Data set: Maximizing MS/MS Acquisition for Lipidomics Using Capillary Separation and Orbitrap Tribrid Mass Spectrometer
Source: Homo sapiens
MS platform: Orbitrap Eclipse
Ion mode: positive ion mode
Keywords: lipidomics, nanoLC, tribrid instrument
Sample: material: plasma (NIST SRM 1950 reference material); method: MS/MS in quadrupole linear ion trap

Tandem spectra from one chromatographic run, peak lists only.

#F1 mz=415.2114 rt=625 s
[68.9840, 1]
[72.9881, 5]
[81.0301, 1]
[90.9221, 8]
[97.0011, 1]
[119.0960, 100]
[120.9850, 1]
[123.0500, 3]
[133.0701, 3]
[134.9701, 2]
[137.1001, 2]
[142.8770, 1]
[159.0520, 1]
[197.0880, 2]
[215.2510, 1]
[344.9760, 13]
[397.2040, 1]

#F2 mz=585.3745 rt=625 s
[68.8951, 15]
[80.9170, 22]
[83.9700, 17]
[102.0321, 86]
[123.0490, 91]
[124.0830, 21]
[165.9801, 15]
[184.1590, 100]
[184.9351, 15]
[201.9410, 26]
[216.0241, 87]
[284.1431, 85]
[291.0930, 28]
[299.0310, 12]
[302.2290, 22]
[324.1421, 25]
[327.2640, 12]
[371.2420, 43]
[385.0700, 24]
[385.4250, 30]
[390.2931, 28]
[397.2881, 14]
[427.3600, 15]
[456.1490, 20]
[467.2980, 17]
[485.0301, 45]
[485.4020, 33]
[564.1310, 16]

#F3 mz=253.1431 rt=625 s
[54.9351, 16]
[56.9600, 63]
[68.9051, 28]
[71.0571, 16]
[80.9851, 22]
[83.0660, 17]
[85.0320, 19]
[94.9580, 42]
[99.0290, 100]
[105.0320, 17]
[107.0971, 20]
[109.1200, 35]
[119.0000, 20]
[123.1060, 41]
[124.9880, 16]
[133.0980, 20]
[134.9251, 16]
[137.0910, 21]
[141.0620, 70]
[151.0180, 23]
[159.1270, 19]
[179.0290, 77]
[182.0600, 30]
[197.0571, 86]
[211.0900, 23]
[225.0500, 38]
[234.9170, 19]
[235.2790, 20]

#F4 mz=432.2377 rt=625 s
[80.9710, 8]
[98.9640, 7]
[106.9911, 4]
[117.0730, 5]
[119.0571, 100]
[120.1151, 25]
[123.1071, 13]
[133.0891, 8]
[134.1110, 4]
[135.0370, 43]
[136.1140, 8]
[147.0190, 5]
[175.1820, 4]
[184.0160, 5]
[202.0830, 9]
[215.2140, 4]
[216.0520, 4]
[218.1451, 3]
[237.9771, 3]
[251.2010, 4]
[257.2971, 4]
[265.0830, 4]
[321.2531, 6]
[327.4010, 4]
[339.1460, 6]
[361.8870, 6]
[414.1870, 22]
[415.3560, 4]

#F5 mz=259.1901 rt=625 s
[56.9300, 36]
[68.9830, 25]
[71.0070, 33]
[81.0261, 31]
[95.0940, 37]
[97.0710, 37]
[99.0840, 66]
[100.9701, 58]
[101.9950, 29]
[105.0391, 37]
[128.9321, 53]
[141.9250, 32]
[144.9771, 22]
[158.8730, 92]
[161.0751, 29]
[162.9730, 25]
[173.0240, 43]
[175.0260, 49]
[182.9620, 27]
[185.1470, 78]
[189.1460, 40]
[195.0631, 27]
[198.9970, 45]
[201.2440, 35]
[213.0850, 51]
[214.9420, 100]
[217.0331, 35]
[241.0810, 98]

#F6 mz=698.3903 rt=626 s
[72.9940, 12]
[90.9740, 2]
[102.0540, 12]
[123.0940, 12]
[128.0120, 2]
[149.0661, 23]
[166.9780, 32]
[183.9521, 3]
[221.0900, 62]
[222.9810, 3]
[225.0330, 73]
[227.0100, 16]
[239.0170, 100]
[281.0100, 6]
[284.0610, 3]
[295.1870, 62]
[298.9310, 35]
[299.2530, 26]
[313.1381, 13]
[355.0470, 4]
[358.9141, 3]
[364.1450, 5]
[369.2140, 45]
[393.9900, 3]
[498.1650, 6]
[558.0780, 6]
[597.9790, 4]
[598.3411, 10]

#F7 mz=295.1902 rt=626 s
[57.0480, 6]
[57.9890, 2]
[74.0670, 8]
[85.0990, 2]
[87.0040, 6]
[91.0530, 29]
[92.0171, 9]
[109.0640, 2]
[123.1640, 2]
[130.8411, 1]
[138.0130, 2]
[175.1001, 2]
[210.0740, 4]
[211.9020, 2]
[221.1610, 2]
[221.8980, 2]
[225.0040, 43]
[226.0860, 100]
[226.9241, 10]
[228.0280, 17]
[229.8960, 2]
[236.0480, 2]
[240.0880, 2]
[250.0811, 2]
[253.1060, 6]
[277.8710, 2]
[278.3040, 3]
[278.9640, 2]

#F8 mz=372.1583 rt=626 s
[56.9581, 20]
[71.0500, 18]
[73.0831, 53]
[91.0640, 67]
[92.0400, 19]
[101.1080, 41]
[102.0520, 26]
[111.0280, 47]
[112.0450, 19]
[123.0350, 21]
[128.9740, 62]
[130.0270, 31]
[147.0160, 38]
[148.0000, 25]
[149.0540, 22]
[150.0721, 20]
[151.0300, 19]
[167.0890, 29]
[167.9641, 28]
[168.9720, 18]
[176.0450, 94]
[202.1071, 19]
[216.1430, 23]
[284.9320, 43]
[285.9970, 100]
[300.0511, 22]
[302.0360, 40]
[356.0211, 52]

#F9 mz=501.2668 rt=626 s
[102.0731, 59]
[123.0591, 100]
[133.0630, 21]
[137.1131, 30]
[181.0741, 40]
[183.0250, 17]
[184.1460, 22]
[195.0641, 32]
[197.0601, 25]
[200.1550, 20]
[202.0690, 25]
[235.1471, 19]
[237.1440, 35]
[239.1300, 15]
[253.1260, 19]
[255.0690, 51]
[269.1570, 15]
[295.1250, 37]
[309.1760, 18]
[313.1541, 20]
[337.0100, 19]
[353.1360, 21]
[369.2470, 26]
[401.2141, 30]
[427.3020, 19]
[441.0891, 17]
[455.2050, 15]
[483.2550, 30]

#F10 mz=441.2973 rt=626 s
[81.0830, 4]
[99.0850, 27]
[102.0570, 14]
[123.0670, 24]
[133.0900, 7]
[137.0420, 5]
[138.0051, 4]
[140.1800, 8]
[153.0560, 5]
[180.9800, 7]
[184.1180, 10]
[193.1540, 7]
[197.0310, 5]
[202.0531, 12]
[209.0510, 6]
[216.0520, 5]
[237.1420, 6]
[251.0450, 5]
[253.0980, 7]
[284.7770, 6]
[293.0480, 5]
[309.0510, 5]
[334.7840, 9]
[341.1631, 6]
[351.9970, 4]
[352.3441, 4]
[423.0880, 5]
[441.2961, 100]

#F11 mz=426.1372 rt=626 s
[58.9791, 25]
[69.0120, 18]
[80.9830, 27]
[84.0731, 46]
[97.0931, 18]
[99.0140, 18]
[100.0871, 24]
[101.0880, 24]
[102.0780, 49]
[123.1151, 81]
[169.1370, 19]
[182.0820, 18]
[184.0181, 34]
[202.1080, 100]
[210.1770, 18]
[227.2451, 20]
[229.0801, 38]
[245.0971, 19]
[270.9240, 33]
[284.9500, 45]
[302.0840, 29]
[325.6770, 40]
[326.2070, 35]
[352.1620, 25]
[355.2680, 40]
[366.2010, 32]
[384.9211, 20]
[408.0221, 29]

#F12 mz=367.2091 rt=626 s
[56.9510, 4]
[58.8931, 14]
[81.0900, 5]
[84.0731, 6]
[84.9810, 9]
[95.0631, 6]
[102.0620, 4]
[123.0680, 16]
[143.0500, 5]
[165.0141, 4]
[166.2050, 4]
[193.1550, 4]
[195.0160, 5]
[202.0271, 12]
[203.0201, 100]
[209.0681, 4]
[225.9660, 20]
[235.1200, 4]
[237.2071, 5]
[243.9821, 35]
[279.1790, 6]
[285.0811, 4]
[307.1541, 12]
[309.1400, 4]
[326.1141, 4]
[331.3270, 4]
[349.1130, 7]
[349.4220, 5]

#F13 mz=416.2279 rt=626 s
[73.0381, 5]
[81.0210, 4]
[82.9921, 5]
[84.0870, 5]
[84.9880, 5]
[98.9831, 9]
[102.1120, 4]
[111.0231, 5]
[119.0670, 100]
[120.0900, 52]
[123.0591, 42]
[129.1010, 4]
[143.0401, 6]
[159.0260, 13]
[161.9560, 5]
[176.1640, 6]
[185.0901, 6]
[202.0531, 59]
[216.0901, 66]
[254.9750, 9]
[266.0930, 4]
[284.1780, 9]
[341.2031, 5]
[342.0741, 5]
[344.8070, 4]
[345.2210, 4]
[346.0180, 7]
[398.1291, 5]

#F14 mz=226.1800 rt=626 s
[54.9071, 100]
[56.9571, 5]
[66.9060, 2]
[69.0290, 6]
[71.0951, 2]
[72.9510, 18]
[79.0740, 2]
[80.9800, 4]
[82.1171, 2]
[83.0520, 50]
[84.0010, 2]
[84.9530, 4]
[93.0270, 2]
[95.1060, 8]
[97.0831, 3]
[99.0431, 2]
[107.1190, 5]
[109.1020, 6]
[111.1070, 1]
[120.9860, 7]
[123.1070, 5]
[134.9710, 3]
[149.1200, 2]
[151.1230, 3]
[181.1241, 4]
[199.0820, 2]
[209.1130, 4]
[210.0730, 3]

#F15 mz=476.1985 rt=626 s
[102.0130, 43]
[132.9840, 36]
[149.0660, 54]
[166.9880, 45]
[193.1110, 31]
[202.1340, 36]
[216.2271, 47]
[220.9571, 32]
[222.1750, 44]
[223.1421, 48]
[224.8910, 36]
[226.2290, 34]
[226.9580, 43]
[228.1120, 33]
[234.2460, 31]
[239.1010, 52]
[240.0831, 65]
[241.0170, 69]
[284.1760, 36]
[285.0571, 35]
[296.0390, 49]
[297.0110, 39]
[298.0130, 63]
[300.1640, 33]
[301.9910, 65]
[334.8250, 72]
[372.0840, 100]
[461.3051, 51]

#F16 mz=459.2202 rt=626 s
[73.0070, 19]
[91.0780, 17]
[116.9341, 7]
[123.0520, 17]
[133.1460, 12]
[137.0240, 7]
[148.9971, 68]
[163.0101, 5]
[166.9510, 60]
[194.9511, 6]
[197.0421, 6]
[202.1300, 6]
[211.0630, 5]
[216.1140, 4]
[221.0571, 60]
[225.0020, 100]
[226.9970, 18]
[239.1550, 74]
[255.1220, 4]
[281.0740, 27]
[285.0381, 6]
[295.0280, 23]
[299.0140, 85]
[313.0620, 6]
[329.1301, 5]
[355.3420, 4]
[368.9810, 5]
[369.2931, 10]

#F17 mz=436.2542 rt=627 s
[56.9680, 19]
[69.0940, 28]
[78.9541, 18]
[97.1250, 34]
[98.9700, 34]
[101.0400, 17]
[113.0900, 33]
[115.0900, 17]
[121.0770, 22]
[123.0150, 34]
[124.1000, 21]
[134.8750, 16]
[141.0791, 51]
[143.0631, 24]
[144.9440, 21]
[184.0800, 38]
[202.0820, 37]
[209.2110, 37]
[210.1570, 17]
[225.0481, 32]
[284.2650, 45]
[284.8260, 32]
[325.6671, 16]
[330.1620, 18]
[334.6990, 24]
[373.3210, 30]
[404.2231, 28]
[418.1740, 100]

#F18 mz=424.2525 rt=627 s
[81.0231, 17]
[84.0840, 11]
[99.0400, 100]
[102.0260, 27]
[115.0011, 12]
[123.1450, 52]
[143.1470, 19]
[145.0240, 23]
[159.0520, 11]
[161.9061, 7]
[184.1110, 11]
[202.1560, 66]
[203.1951, 6]
[216.0010, 18]
[242.9781, 9]
[245.1000, 7]
[250.3011, 9]
[271.1440, 8]
[283.1100, 8]
[285.1560, 9]
[302.2431, 12]
[335.3040, 6]
[345.9901, 13]
[361.1760, 7]
[371.1741, 10]
[396.2250, 7]
[397.8170, 7]
[406.2040, 19]

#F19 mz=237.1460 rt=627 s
[56.9660, 97]
[59.0300, 79]
[69.0280, 42]
[81.0630, 37]
[83.0400, 46]
[93.1160, 68]
[95.0301, 85]
[97.0500, 47]
[107.0820, 89]
[109.1330, 77]
[111.0380, 31]
[123.0930, 43]
[132.9471, 44]
[135.0920, 52]
[137.0890, 63]
[145.0961, 39]
[152.9840, 36]
[159.0040, 52]
[163.0760, 87]
[173.0430, 42]
[177.0941, 78]
[178.9371, 100]
[181.0710, 90]
[191.0641, 46]
[201.0950, 41]
[209.0800, 54]
[219.0701, 81]
[219.9651, 35]

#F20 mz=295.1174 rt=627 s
[57.0221, 12]
[68.9540, 1]
[73.0530, 23]
[84.9370, 2]
[91.1040, 27]
[95.0230, 3]
[109.0670, 2]
[121.0910, 2]
[123.0890, 3]
[133.1230, 2]
[135.0880, 1]
[137.0341, 2]
[149.0810, 2]
[161.1310, 1]
[165.1020, 1]
[175.0630, 2]
[193.1220, 3]
[203.2050, 1]
[216.1820, 1]
[221.1400, 6]
[222.0381, 1]
[225.1030, 100]
[227.0080, 17]
[228.9700, 3]
[231.0760, 1]
[239.0930, 2]
[249.1091, 2]
[277.2240, 4]

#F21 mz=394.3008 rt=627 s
[56.9590, 13]
[69.0980, 8]
[70.9600, 13]
[80.9821, 23]
[83.0380, 9]
[84.0011, 14]
[85.0021, 21]
[95.0331, 15]
[97.0141, 9]
[99.1140, 22]
[102.0910, 22]
[106.9971, 10]
[123.1180, 49]
[145.0340, 9]
[152.0971, 10]
[163.9261, 10]
[169.9330, 9]
[184.1100, 18]
[193.1070, 16]
[201.9941, 31]
[284.0550, 14]
[295.1571, 9]
[309.3851, 8]
[337.1691, 23]
[338.0760, 100]
[348.0410, 9]
[377.2660, 14]
[385.2180, 9]

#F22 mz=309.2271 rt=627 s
[54.9031, 3]
[56.9380, 7]
[69.0420, 5]
[73.0201, 17]
[81.0530, 3]
[83.0260, 4]
[85.0760, 3]
[91.0480, 18]
[97.0551, 4]
[102.0590, 2]
[109.0380, 3]
[111.0440, 3]
[123.0840, 8]
[133.1010, 3]
[135.0270, 3]
[147.0130, 6]
[165.1001, 3]
[209.2080, 3]
[221.0170, 85]
[225.0880, 40]
[227.0491, 7]
[229.0760, 3]
[239.0630, 100]
[241.0410, 3]
[243.0450, 2]
[251.1821, 6]
[265.0851, 6]
[293.1410, 6]

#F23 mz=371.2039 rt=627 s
[54.9511, 5]
[56.9441, 15]
[71.1011, 20]
[72.9830, 46]
[74.9111, 3]
[83.0500, 7]
[91.0530, 41]
[101.0601, 52]
[111.0640, 81]
[123.1450, 8]
[129.0661, 100]
[142.9880, 4]
[147.0331, 44]
[149.0200, 23]
[150.0150, 8]
[150.9800, 13]
[166.9821, 24]
[168.0460, 7]
[169.0020, 13]
[227.0611, 3]
[268.9200, 9]
[282.9810, 7]
[285.0110, 72]
[299.1160, 15]
[299.9140, 4]
[300.3160, 6]
[301.0201, 28]
[355.0540, 25]

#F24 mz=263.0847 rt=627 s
[54.9420, 3]
[57.0081, 4]
[81.0240, 8]
[82.9650, 3]
[93.1171, 3]
[105.0920, 2]
[109.0521, 6]
[121.0380, 3]
[123.0160, 4]
[133.0320, 5]
[135.1431, 3]
[144.9270, 3]
[147.0120, 2]
[161.1300, 3]
[163.0170, 23]
[163.9660, 29]
[165.0360, 20]
[176.9931, 3]
[187.0530, 3]
[189.0190, 4]
[193.0731, 3]
[202.2581, 5]
[203.0810, 6]
[205.0401, 6]
[217.0850, 5]
[221.0141, 100]
[235.2010, 4]
[245.0910, 11]

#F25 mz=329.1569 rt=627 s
[85.0750, 2]
[98.9830, 100]
[102.1230, 2]
[109.0001, 2]
[111.0540, 3]
[121.0080, 2]
[122.9921, 8]
[128.9810, 2]
[137.0850, 4]
[143.1130, 2]
[164.9150, 3]
[175.0360, 8]
[177.0531, 5]
[181.1160, 3]
[182.9850, 4]
[187.0841, 2]
[195.1000, 3]
[221.0850, 2]
[222.0950, 8]
[225.0930, 5]
[225.9950, 3]
[229.1360, 2]
[239.0970, 5]
[239.9620, 8]
[255.1781, 8]
[269.0730, 4]
[283.0310, 2]
[311.1600, 4]

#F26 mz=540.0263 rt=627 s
[84.0690, 32]
[85.8970, 27]
[123.1640, 72]
[140.0241, 33]
[143.0860, 37]
[154.0340, 24]
[183.9650, 57]
[201.9761, 26]
[216.1810, 61]
[242.2361, 37]
[284.1980, 27]
[284.6930, 52]
[299.1570, 55]
[300.9911, 55]
[302.0500, 43]
[305.9541, 26]
[308.1091, 33]
[326.2290, 100]
[361.0760, 23]
[401.9771, 26]
[409.0120, 25]
[412.8420, 40]
[416.2390, 24]
[418.7520, 32]
[485.1900, 31]
[486.3470, 38]
[493.2820, 33]
[522.1841, 51]

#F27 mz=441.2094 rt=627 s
[99.0940, 100]
[119.0141, 4]
[123.0730, 16]
[133.0441, 4]
[140.0621, 3]
[142.9740, 3]
[159.1381, 2]
[180.9391, 2]
[184.0870, 2]
[187.2420, 2]
[193.0310, 4]
[197.1660, 2]
[202.0090, 4]
[209.1520, 2]
[237.1521, 4]
[284.2920, 5]
[284.8181, 3]
[311.1380, 2]
[315.1400, 2]
[327.0641, 3]
[341.3271, 3]
[345.8400, 3]
[351.9830, 16]
[352.3080, 12]
[353.1641, 2]
[367.1740, 2]
[413.0840, 2]
[423.1311, 5]

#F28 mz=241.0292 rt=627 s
[55.0131, 62]
[56.9751, 95]
[66.9901, 42]
[68.9761, 75]
[81.0570, 36]
[91.0730, 31]
[93.1030, 44]
[95.0840, 88]
[97.1060, 65]
[98.9211, 34]
[105.0900, 56]
[111.1100, 30]
[113.1540, 24]
[114.0400, 41]
[121.0960, 68]
[123.0840, 47]
[135.1640, 41]
[137.1181, 25]
[139.1180, 35]
[141.0720, 29]
[148.9840, 26]
[157.0690, 26]
[184.9960, 38]
[195.1400, 48]
[199.0980, 46]
[205.1010, 25]
[213.0370, 40]
[223.1560, 100]

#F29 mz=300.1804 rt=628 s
[56.9910, 11]
[57.9590, 6]
[68.9530, 7]
[81.0630, 19]
[82.9840, 8]
[85.0750, 9]
[86.0751, 87]
[95.0490, 7]
[102.0711, 29]
[109.0191, 7]
[112.1500, 15]
[115.0611, 7]
[116.9940, 6]
[123.1661, 81]
[133.1320, 5]
[143.1261, 17]
[145.0060, 5]
[158.9491, 15]
[164.9770, 8]
[166.0030, 11]
[184.1271, 8]
[192.9800, 10]
[202.1090, 20]
[216.0760, 23]
[240.8500, 5]
[245.1401, 6]
[250.1160, 6]
[282.1170, 100]

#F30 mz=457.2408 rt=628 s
[81.0310, 17]
[86.0400, 15]
[123.1130, 100]
[133.0780, 26]
[136.9721, 36]
[168.0250, 17]
[180.9200, 12]
[184.1161, 14]
[196.9410, 13]
[202.1740, 22]
[203.1280, 13]
[204.9201, 12]
[217.1090, 11]
[235.1410, 11]
[246.0961, 13]
[247.0320, 11]
[253.2051, 12]
[256.9820, 11]
[267.1870, 18]
[284.8761, 21]
[307.0990, 15]
[325.2020, 17]
[327.2220, 11]
[334.7660, 12]
[335.3840, 14]
[341.0861, 18]
[356.8381, 19]
[439.3470, 12]

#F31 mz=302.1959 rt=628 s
[57.9390, 50]
[81.0530, 90]
[82.9760, 40]
[84.1121, 29]
[84.9431, 39]
[99.0500, 100]
[99.8901, 44]
[102.0120, 99]
[104.9941, 28]
[107.1401, 27]
[121.0100, 63]
[123.1010, 93]
[133.0800, 40]
[143.0460, 57]
[145.0570, 68]
[157.0961, 33]
[159.1221, 26]
[202.0020, 88]
[203.2400, 36]
[214.1861, 37]
[225.1400, 34]
[239.1350, 40]
[243.1441, 58]
[247.0621, 51]
[257.0870, 64]
[267.1391, 30]
[275.1971, 41]
[285.1510, 78]

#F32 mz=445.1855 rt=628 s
[69.0151, 24]
[73.0011, 9]
[81.0540, 6]
[83.0110, 5]
[84.9400, 5]
[90.9790, 16]
[91.9990, 5]
[99.0960, 59]
[102.1000, 4]
[111.0520, 9]
[119.0971, 100]
[123.0970, 8]
[128.9621, 15]
[133.0340, 35]
[135.0640, 14]
[147.0291, 37]
[148.9941, 18]
[149.9930, 5]
[166.9010, 7]
[202.2310, 7]
[203.1150, 7]
[204.1310, 9]
[269.1201, 5]
[295.1350, 5]
[342.0060, 5]
[359.0560, 14]
[359.9911, 42]
[429.1461, 5]

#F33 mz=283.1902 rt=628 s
[54.9631, 11]
[56.9141, 2]
[83.0800, 1]
[88.0741, 38]
[142.0921, 100]

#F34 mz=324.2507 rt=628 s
[55.0111, 5]
[56.8950, 7]
[58.9560, 20]
[81.0081, 34]
[83.0720, 5]
[84.0021, 12]
[85.0520, 5]
[86.9750, 10]
[101.0340, 11]
[113.1080, 3]
[115.0490, 7]
[123.0340, 16]
[136.0581, 4]
[145.0620, 25]
[149.0260, 3]
[151.0860, 4]
[154.9791, 7]
[156.9650, 4]
[184.2030, 3]
[202.0511, 28]
[211.9581, 5]
[246.2490, 5]
[250.1390, 100]
[261.1411, 4]
[264.1731, 6]
[278.2251, 4]
[296.1670, 5]
[306.0220, 12]

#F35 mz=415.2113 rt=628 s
[71.0441, 9]
[73.0571, 14]
[84.0180, 10]
[99.0800, 7]
[101.0250, 6]
[109.1381, 5]
[111.0841, 7]
[119.1080, 95]
[120.0510, 73]
[123.1141, 38]
[127.1260, 7]
[128.9730, 10]
[133.0000, 5]
[146.9251, 5]
[159.0870, 11]
[176.0470, 11]
[184.0170, 5]
[202.0490, 50]
[216.0800, 100]
[227.1771, 6]
[255.2051, 9]
[284.0360, 8]
[285.0441, 9]
[323.3130, 5]
[334.4030, 5]
[345.9940, 20]
[383.2220, 5]
[398.1071, 9]

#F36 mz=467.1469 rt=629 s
[84.0931, 5]
[120.9560, 6]
[123.0680, 18]
[123.9280, 4]
[166.1150, 6]
[176.8990, 7]
[180.9100, 14]
[184.1680, 14]
[201.9120, 5]
[216.8630, 6]
[219.0601, 5]
[223.0251, 6]
[255.1630, 5]
[291.0081, 4]
[293.2210, 5]
[320.1701, 7]
[337.0030, 16]
[337.8911, 13]
[339.0070, 6]
[354.9131, 14]
[385.3130, 7]
[393.0300, 45]
[394.2300, 100]
[407.2241, 12]
[411.1530, 48]
[448.8850, 6]
[449.3040, 7]
[450.1770, 19]

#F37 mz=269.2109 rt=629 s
[54.9351, 24]
[56.9661, 3]
[67.0251, 1]
[68.9670, 1]
[71.0641, 2]
[81.0090, 4]
[83.0280, 3]
[97.0270, 1]
[99.0731, 100]
[109.0510, 2]
[111.1201, 1]
[121.1090, 1]
[123.0890, 2]
[165.0240, 2]
[194.9660, 1]
[213.1480, 2]
[227.0830, 1]
[251.0730, 2]

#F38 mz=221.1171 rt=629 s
[56.9710, 3]
[57.9810, 4]
[73.0380, 96]
[73.9461, 52]
[74.9970, 5]
[87.0621, 6]
[91.0531, 100]
[92.0581, 55]
[93.0371, 3]
[95.0090, 2]
[95.9250, 4]
[133.1091, 2]
[137.0100, 6]
[138.0100, 7]
[145.0981, 2]
[149.9310, 4]
[151.0571, 4]
[161.9960, 3]
[165.8920, 5]
[175.9981, 6]
[179.7880, 3]
[180.1640, 10]
[181.2020, 3]
[193.9310, 3]
[194.2380, 2]
[204.0101, 37]
[206.9631, 7]
[207.9480, 4]

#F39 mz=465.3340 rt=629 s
[81.0050, 21]
[119.0940, 100]
[120.1190, 43]
[133.0330, 39]
[135.0761, 33]
[148.9340, 28]
[149.9800, 27]
[151.0221, 70]
[152.0641, 17]
[166.8631, 36]
[167.9520, 49]
[169.0661, 31]
[202.0260, 25]
[226.0261, 21]
[227.1080, 16]
[251.0020, 15]
[284.7671, 17]
[285.3240, 19]
[360.9580, 19]
[361.3560, 23]
[361.9840, 70]
[362.9081, 19]
[385.0530, 19]
[405.2450, 15]
[407.3660, 24]
[432.1360, 46]
[447.0521, 28]
[448.3260, 15]

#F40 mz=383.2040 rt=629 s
[56.9810, 21]
[67.0980, 18]
[81.0640, 31]
[83.9780, 22]
[109.0671, 44]
[121.0710, 45]
[123.0190, 100]
[137.1610, 25]
[141.0160, 18]
[143.0101, 23]
[182.1051, 18]
[184.0920, 25]
[197.0611, 32]
[201.9561, 32]
[202.9651, 39]
[213.0660, 19]
[219.0670, 34]
[223.0590, 21]
[235.0871, 24]
[237.0731, 18]
[242.1191, 22]
[251.0800, 42]
[291.0891, 20]
[309.1200, 25]
[323.1901, 19]
[326.9571, 46]
[355.1800, 19]
[365.1400, 71]

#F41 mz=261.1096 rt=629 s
[55.0090, 51]
[56.9720, 66]
[69.0521, 41]
[81.0141, 40]
[83.0030, 38]
[93.0500, 42]
[95.0390, 70]
[97.0300, 36]
[105.0461, 39]
[109.0370, 35]
[118.9960, 39]
[121.1430, 44]
[123.0040, 36]
[135.0350, 60]
[149.0211, 44]
[158.9861, 97]
[159.9920, 69]
[161.1401, 42]
[164.9641, 51]
[187.1221, 56]
[191.2420, 34]
[201.0430, 52]
[203.0920, 56]
[215.1130, 63]
[218.8871, 77]
[233.1790, 38]
[243.1080, 100]
[243.8361, 34]

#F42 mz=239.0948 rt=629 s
[44.9160, 35]
[56.9521, 61]
[58.9340, 24]
[68.9510, 60]
[70.9930, 40]
[73.0340, 87]
[74.0170, 40]
[81.0411, 26]
[82.9771, 40]
[83.9670, 29]
[91.0550, 81]
[92.0291, 29]
[95.0140, 50]
[97.0090, 25]
[98.9631, 27]
[104.9270, 32]
[111.1150, 76]
[116.8990, 29]
[149.0940, 27]
[156.0071, 43]
[158.1600, 27]
[163.1520, 22]
[182.0430, 26]
[193.9570, 24]
[205.2431, 23]
[212.0600, 41]
[221.9180, 100]
[222.2520, 66]

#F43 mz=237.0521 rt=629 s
[57.0530, 100]
[58.9020, 70]
[69.0290, 38]
[81.0300, 52]
[91.1221, 33]
[95.1251, 79]
[104.9941, 52]
[107.0631, 84]
[109.0610, 66]
[110.9891, 39]
[119.0220, 31]
[121.0390, 74]
[123.0360, 54]
[133.0760, 38]
[135.1050, 83]
[137.0680, 47]
[144.9660, 30]
[149.0571, 64]
[159.0330, 49]
[161.0760, 60]
[162.9110, 42]
[173.0630, 35]
[177.2040, 43]
[179.0700, 84]
[181.0840, 65]
[191.1440, 74]
[195.0670, 44]
[219.1590, 84]

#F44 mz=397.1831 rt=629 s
[56.8910, 32]
[69.0460, 41]
[80.9970, 60]
[99.0391, 95]
[121.0210, 49]
[123.0670, 99]
[149.0391, 54]
[165.1461, 54]
[180.9531, 37]
[192.9290, 75]
[200.8941, 44]
[202.2011, 35]
[206.9290, 64]
[209.1150, 100]
[211.0451, 32]
[237.0131, 54]
[249.0261, 45]
[267.1910, 40]
[268.9790, 39]
[293.2270, 33]
[309.2021, 70]
[319.1820, 46]
[322.9630, 42]
[337.2400, 57]
[338.9111, 44]
[348.1090, 34]
[351.2390, 49]
[378.9540, 65]

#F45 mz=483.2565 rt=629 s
[81.0170, 34]
[84.0951, 27]
[108.8640, 31]
[111.1070, 28]
[123.0510, 100]
[143.1160, 57]
[177.0230, 36]
[180.8280, 34]
[181.9580, 36]
[199.2130, 33]
[202.2091, 48]
[216.1830, 52]
[235.0670, 40]
[293.1831, 31]
[312.7471, 41]
[319.2970, 42]
[323.0230, 29]
[332.8221, 26]
[341.1700, 30]
[351.1301, 28]
[353.0200, 43]
[366.9980, 35]
[375.7160, 37]
[383.2081, 48]
[391.9201, 40]
[437.0760, 61]
[452.1700, 52]
[465.1600, 92]

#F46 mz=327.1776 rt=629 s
[56.9700, 6]
[67.0730, 2]
[69.0340, 3]
[84.0630, 3]
[84.9401, 4]
[95.0590, 6]
[97.0780, 4]
[99.0260, 100]
[105.0701, 3]
[109.0700, 4]
[121.0700, 5]
[123.0530, 5]
[136.9821, 3]
[152.9910, 12]
[155.1700, 3]
[163.0070, 3]
[164.0110, 5]
[171.0201, 3]
[174.9670, 16]
[214.9771, 6]
[228.0160, 3]
[228.7480, 3]
[229.1730, 4]
[232.9890, 22]
[251.0290, 12]
[252.9670, 2]
[271.0461, 3]
[309.0450, 6]

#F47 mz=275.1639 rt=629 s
[57.0150, 60]
[71.0800, 56]
[79.0380, 25]
[80.9740, 57]
[82.9380, 24]
[84.9940, 28]
[94.9771, 28]
[97.1200, 24]
[105.1140, 74]
[107.1081, 37]
[109.0530, 50]
[113.0360, 36]
[119.0641, 42]
[120.9891, 54]
[133.0830, 61]
[137.1710, 56]
[149.1180, 39]
[159.0670, 44]
[168.9270, 24]
[173.0351, 28]
[176.9741, 24]
[191.0970, 32]
[201.1660, 48]
[215.0650, 60]
[218.9010, 24]
[229.1880, 26]
[233.0591, 31]
[257.0910, 100]

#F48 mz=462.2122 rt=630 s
[68.9440, 3]
[72.9640, 13]
[81.0480, 1]
[84.0361, 2]
[90.9811, 11]
[119.0631, 6]
[123.0790, 3]
[129.1170, 3]
[133.0360, 10]
[146.9790, 4]
[148.9660, 12]
[164.8560, 1]
[166.9510, 11]
[168.0600, 2]
[223.0600, 3]
[225.0870, 6]
[225.9970, 2]
[227.0340, 2]
[279.1311, 2]
[284.8010, 2]
[292.8410, 2]
[297.2141, 2]
[298.1681, 3]
[324.9341, 2]
[341.0440, 20]
[359.0280, 100]
[429.1071, 32]
[445.1151, 4]

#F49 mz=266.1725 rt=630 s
[54.9591, 15]
[56.9621, 100]
[81.0460, 27]
[82.9720, 20]
[84.9210, 18]
[97.0120, 17]
[99.0670, 37]
[105.0750, 24]
[107.1310, 19]
[111.0041, 14]
[119.0260, 14]
[121.0530, 24]
[123.0080, 31]
[132.9900, 20]
[135.1160, 19]
[137.0560, 15]
[146.9761, 19]
[149.0161, 25]
[151.1030, 19]
[159.0320, 14]
[161.1190, 15]
[165.0970, 17]
[193.1250, 21]
[207.0770, 15]
[209.0100, 16]
[221.1271, 14]
[225.0960, 20]
[249.1050, 48]

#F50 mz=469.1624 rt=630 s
[57.9551, 3]
[80.9380, 3]
[82.9641, 3]
[102.0881, 8]
[123.0790, 12]
[133.0090, 15]
[157.0331, 4]
[184.2141, 9]
[202.1700, 8]
[216.0760, 3]
[269.2951, 3]
[284.1510, 6]
[303.1911, 3]
[312.7010, 4]
[317.0830, 3]
[319.1100, 28]
[341.1770, 3]
[347.0670, 6]
[397.4011, 4]
[402.4290, 6]
[409.3890, 5]
[422.1371, 14]
[423.1910, 37]
[438.3240, 3]
[439.0180, 13]
[441.2090, 5]
[451.1931, 62]
[452.2160, 100]

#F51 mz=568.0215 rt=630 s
[84.0861, 19]
[123.0190, 28]
[166.1451, 10]
[166.9000, 7]
[202.0660, 40]
[203.0910, 9]
[250.2611, 9]
[284.1880, 21]
[284.8020, 27]
[306.1370, 7]
[326.2780, 20]
[326.8760, 10]
[406.2500, 9]
[412.0681, 8]
[425.6801, 8]
[426.1410, 40]
[426.8811, 31]
[446.2471, 15]
[451.5170, 12]
[486.1411, 12]
[495.8040, 7]
[526.2290, 22]
[526.7640, 100]
[527.3591, 15]
[532.0390, 9]
[533.1891, 15]
[537.9500, 14]
[550.0850, 17]
